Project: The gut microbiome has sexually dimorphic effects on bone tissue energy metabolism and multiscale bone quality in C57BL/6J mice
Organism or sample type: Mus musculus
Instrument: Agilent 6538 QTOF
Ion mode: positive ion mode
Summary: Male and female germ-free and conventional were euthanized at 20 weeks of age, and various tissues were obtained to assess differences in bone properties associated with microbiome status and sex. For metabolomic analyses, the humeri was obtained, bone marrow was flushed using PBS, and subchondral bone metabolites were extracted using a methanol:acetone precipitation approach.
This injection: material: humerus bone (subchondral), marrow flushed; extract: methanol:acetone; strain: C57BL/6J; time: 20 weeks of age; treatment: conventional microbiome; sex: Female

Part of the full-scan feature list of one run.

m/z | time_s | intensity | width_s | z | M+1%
212.140 | 11 | 1.1e4 | 43 | - | -
498.891 | 11 | 1.1e4 | 38 | - | -
566.880 | 11 | 1.1e4 | 39 | - | -
702.850 | 11 | 8.3e3 | 18 | - | -
770.841 | 11 | 7.5e3 | 32 | - | -
158.959 | 14 | 3.2e4 | 41 | - | -
150.123 | 14 | 2.7e4 | 41 | 1 | 16
100.109 | 14 | 1.7e4 | 41 | - | -
634.865 | 14 | 1.1e4 | 38 | - | -
138.097 | 15 | 2.1e4 | 10 | 1 | 11
162.123 | 15 | 1.4e4 | 42 | - | -
137.106 | 15 | 1.2e4 | 8 | - | -
103.127 | 15 | 8.1e3 | 40 | - | -
108.077 | 17 | 1.4e4 | 42 | 1 | 14
144.977 | 17 | 8.8e3 | 41 | - | -
838.824 | 17 | 6.7e3 | 35 | - | -
226.152 | 18 | 9.6e3 | 43 | - | -
122.095 | 20 | 2.4e5 | 31 | - | -
102.127 | 21 | 8.6e4 | 30 | - | -
121.086 | 22 | 8.8e3 | 41 | - | -
294.932 | 24 | 2.4e4 | 40 | - | -
148.110 | 24 | 1.2e4 | 42 | - | -
162.996 | 24 | 8.3e3 | 7 | - | -
261.128 | 29 | 1.1e4 | 31 | - | -
137.110 | 30 | 1.3e4 | 29 | - | -
134.093 | 30 | 9.2e3 | 41 | - | -
118.120 | 32 | 8.0e3 | 42 | - | -
162.047 | 40 | 7.5e3 | 39 | - | -
162.996 | 41 | 9.6e3 | 8 | - | -
217.097 | 41 | 8.6e3 | 23 | - | -
132.984 | 41 | 8.4e3 | 41 | - | -
135.001 | 43 | 1.0e4 | 41 | - | -
184.977 | 43 | 8.4e3 | 30 | - | -
553.251 | 51 | 4.2e4 | 5 | - | -
659.281 | 51 | 3.7e4 | 5 | 1 | 36
439.127 | 51 | 1.3e4 | 5 | - | -
413.261 | 51 | 8.4e3 | 7 | - | -
343.216 | 52 | 6.4e4 | 8 | - | -
365.200 | 52 | 5.2e4 | 5 | - | -
419.179 | 52 | 5.1e4 | 5 | - | -
685.432 | 52 | 4.1e4 | 7 | 1 | 38
433.251 | 52 | 3.4e4 | 7 | - | -
389.223 | 52 | 1.3e4 | 5 | - | -
359.216 | 54 | 1.4e5 | 5 | - | -
521.299 | 54 | 1.0e5 | 5 | - | -
398.235 | 54 | 5.0e4 | 5 | - | -
383.215 | 54 | 3.4e4 | 5 | - | -
335.216 | 54 | 3.1e4 | 5 | - | -
357.195 | 54 | 2.0e4 | 5 | - | -
403.241 | 54 | 1.3e4 | 5 | - | -
609.355 | 55 | 1.1e5 | 4 | - | -
565.324 | 55 | 1.1e5 | 5 | - | -
460.262 | 59 | 6.9e5 | 5 | - | -
851.389 | 59 | 6.8e5 | 10 | 1 | 52
823.364 | 59 | 7.3e4 | 5 | - | -
581.354 | 60 | 3.5e6 | 4 | 1 | 32
537.333 | 60 | 2.5e6 | 5 | 1 | 29
493.306 | 60 | 1.6e6 | 5 | 1 | 27
437.183 | 60 | 1.5e6 | 7 | 1 | 25
560.407 | 60 | 9.0e5 | 5 | 1 | 34
576.401 | 60 | 7.3e5 | 7 | 1 | 32
449.279 | 60 | 5.8e5 | 5 | 1 | 26
415.208 | 60 | 4.7e5 | 5 | 1 | 27
516.380 | 60 | 4.6e5 | 5 | 1 | 34
605.438 | 60 | 4.0e5 | 4 | - | -
532.379 | 60 | 3.6e5 | 5 | 1 | 34
597.336 | 60 | 2.8e5 | 7 | 1 | 22
405.255 | 60 | 2.0e5 | 7 | 1 | 23
119.082 | 60 | 1.3e5 | 5 | - | -
553.308 | 60 | 1.2e5 | 5 | - | -
488.352 | 60 | 1.2e5 | 5 | - | -
268.205 | 60 | 7.0e4 | 4 | - | -
409.171 | 60 | 4.8e4 | 7 | - | -
727.411 | 60 | 3.7e4 | 7 | - | -
625.385 | 62 | 3.5e6 | 5 | 1 | 32
245.133 | 62 | 3.4e6 | 7 | 1 | 10
620.428 | 62 | 8.9e5 | 5 | 1 | 34
648.459 | 62 | 6.7e5 | 5 | 1 | 37
641.358 | 62 | 3.4e5 | 7 | 1 | 34
230.245 | 62 | 2.1e5 | 8 | - | -
312.230 | 62 | 1.1e5 | 11 | - | -
258.275 | 62 | 7.4e4 | 8 | - | -
103.952 | 62 | 7.0e4 | 10 | - | -
150.123 | 62 | 6.9e4 | 11 | - | -
103.074 | 62 | 4.7e4 | 10 | - | -
214.248 | 62 | 3.7e4 | 10 | - | -
105.951 | 62 | 3.2e4 | 8 | - | -
289.155 | 63 | 1.3e6 | 10 | 1 | 13
124.086 | 63 | 3.5e5 | 12 | - | -
453.164 | 63 | 1.1e5 | 11 | 1 | 29
100.109 | 63 | 4.6e4 | 8 | - | -
267.175 | 63 | 3.0e4 | 7 | - | -
669.410 | 64 | 2.2e6 | 8 | 1 | 35
136.110 | 64 | 1.7e5 | 8 | - | -
284.203 | 64 | 3.2e4 | 7 | - | -
664.453 | 66 | 7.1e5 | 8 | 1 | 36
122.095 | 66 | 4.9e5 | 15 | 1 | 16
685.386 | 66 | 3.9e5 | 7 | 1 | 37
321.123 | 66 | 4.9e4 | 11 | - | -
333.144 | 66 | 3.4e4 | 14 | - | -
337.123 | 67 | 2.1e4 | 7 | - | -
102.127 | 69 | 1.7e5 | 18 | - | -
628.336 | 70 | 2.5e5 | 18 | 1 | 36
231.117 | 70 | 7.0e4 | 14 | - | -
713.437 | 71 | 1.1e6 | 12 | 1 | 39
729.410 | 71 | 3.1e5 | 8 | 1 | 39
709.486 | 71 | 2.0e5 | 8 | 1 | 27
377.173 | 73 | 2.5e4 | 15 | - | -
562.417 | 73 | 2.0e4 | 5 | - | -
581.363 | 74 | 5.2e5 | 14 | - | -
599.335 | 74 | 1.7e4 | 7 | - | -
578.406 | 75 | 2.0e4 | 8 | - | -
604.438 | 77 | 8.2e5 | 8 | 1 | 36
243.117 | 77 | 3.7e4 | 10 | - | -
648.459 | 79 | 1.4e6 | 7 | 1 | 36
780.536 | 79 | 6.1e5 | 10 | 1 | 43
773.440 | 79 | 1.3e5 | 16 | - | -
356.256 | 79 | 6.4e4 | 14 | - | -
108.077 | 79 | 2.3e4 | 30 | - | -
337.123 | 79 | 2.1e4 | 25 | - | -
444.272 | 81 | 2.6e4 | 14 | - | -
400.250 | 81 | 2.2e4 | 11 | - | -
138.122 | 81 | 1.4e4 | 37 | - | -
275.107 | 82 | 2.8e4 | 16 | - | -
303.135 | 82 | 1.5e4 | 15 | - | -
692.488 | 84 | 1.2e6 | 11 | 1 | 39
275.141 | 84 | 2.8e4 | 15 | - | -
214.136 | 85 | 1.5e6 | 38 | 1 | 10
664.453 | 85 | 5.3e5 | 10 | 1 | 38
333.182 | 85 | 5.4e4 | 16 | - | -
289.036 | 85 | 4.9e4 | 29 | - | -
262.196 | 86 | 2.8e4 | 33 | - | -
194.161 | 86 | 2.1e4 | 38 | - | -
342.205 | 86 | 1.3e4 | 8 | - | -
463.244 | 86 | 1.2e4 | 15 | - | -
824.562 | 88 | 2.3e5 | 15 | 1 | 44
192.213 | 88 | 9.0e4 | 33 | - | -
116.102 | 88 | 7.9e4 | 56 | - | -
192.237 | 88 | 5.7e4 | 29 | - | -
319.132 | 88 | 4.3e4 | 20 | - | -
284.179 | 88 | 3.7e4 | 37 | - | -
174.203 | 88 | 3.6e4 | 31 | - | -
192.251 | 88 | 2.2e4 | 16 | - | -
174.221 | 88 | 2.0e4 | 29 | - | -
488.298 | 88 | 1.7e4 | 14 | - | -
421.196 | 88 | 1.6e4 | 12 | - | -
708.485 | 89 | 4.7e5 | 11 | 1 | 46
319.169 | 89 | 2.5e4 | 10 | - | -
736.510 | 90 | 6.8e5 | 19 | 1 | 39
729.410 | 90 | 2.8e5 | 12 | 1 | 40
157.140 | 90 | 1.2e4 | 30 | - | -
465.222 | 92 | 1.5e4 | 16 | - | -
195.117 | 94 | 1.5e4 | 16 | - | -
120.101 | 96 | 3.2e4 | 7 | - | -
386.230 | 96 | 1.2e4 | 16 | - | -
391.188 | 96 | 9.8e3 | 11 | - | -
130.120 | 96 | 9.3e3 | 29 | - | -
363.155 | 97 | 2.9e4 | 31 | - | -
173.076 | 97 | 2.7e4 | 22 | - | -
219.106 | 97 | 1.1e4 | 19 | - | -
757.458 | 100 | 6.2e5 | 12 | 1 | 42
752.509 | 100 | 3.6e5 | 15 | 1 | 42
773.440 | 100 | 2.1e5 | 7 | 1 | 44
861.487 | 101 | 5.5e4 | 33 | 1 | 49
840.558 | 103 | 6.6e4 | 33 | - | -
217.103 | 105 | 7.0e5 | 23 | 1 | 10
289.155 | 105 | 7.6e3 | 26 | - | -
509.252 | 107 | 1.3e4 | 18 | - | -
435.215 | 107 | 8.1e3 | 12 | - | -
160.127 | 109 | 2.3e4 | 45 | - | -
478.313 | 109 | 2.0e4 | 29 | - | -
796.533 | 111 | 2.0e5 | 18 | 1 | 45
817.457 | 111 | 1.1e5 | 34 | 1 | 44
825.561 | 111 | 5.3e4 | 19 | - | -
869.469 | 111 | 8.1e3 | 10 | - | -
801.487 | 112 | 4.7e5 | 14 | 1 | 43
102.088 | 112 | 2.7e5 | 76 | - | -
479.317 | 115 | 7.3e3 | 23 | - | -
239.142 | 118 | 6.3e4 | 15 | - | -
284.203 | 118 | 6.1e4 | 15 | 1 | 16
123.054 | 118 | 3.3e4 | 12 | - | -
203.011 | 118 | 3.0e4 | 19 | - | -
905.510 | 118 | 1.9e4 | 27 | 1 | 59
277.100 | 118 | 1.3e4 | 15 | - | -
429.163 | 118 | 8.7e3 | 14 | - | -
240.149 | 118 | 8.5e3 | 7 | - | -
133.084 | 118 | 8.3e3 | 10 | - | -
430.259 | 118 | 7.6e3 | 15 | - | -
407.182 | 119 | 3.7e4 | 20 | 1 | 20
912.615 | 119 | 3.0e4 | 18 | 1 | 53
197.001 | 119 | 2.4e4 | 18 | - | -
218.982 | 120 | 1.7e4 | 19 | - | -
553.275 | 120 | 1.3e4 | 15 | - | -
868.586 | 122 | 8.5e4 | 11 | 1 | 48
841.556 | 122 | 3.4e4 | 33 | 1 | 32
135.001 | 122 | 1.1e4 | 45 | - | -
845.516 | 123 | 4.0e5 | 12 | 1 | 46
434.250 | 123 | 4.6e4 | 10 | 2 | 53
261.128 | 124 | 2.3e6 | 16 | 1 | 10
797.515 | 124 | 1.0e4 | 5 | - | -
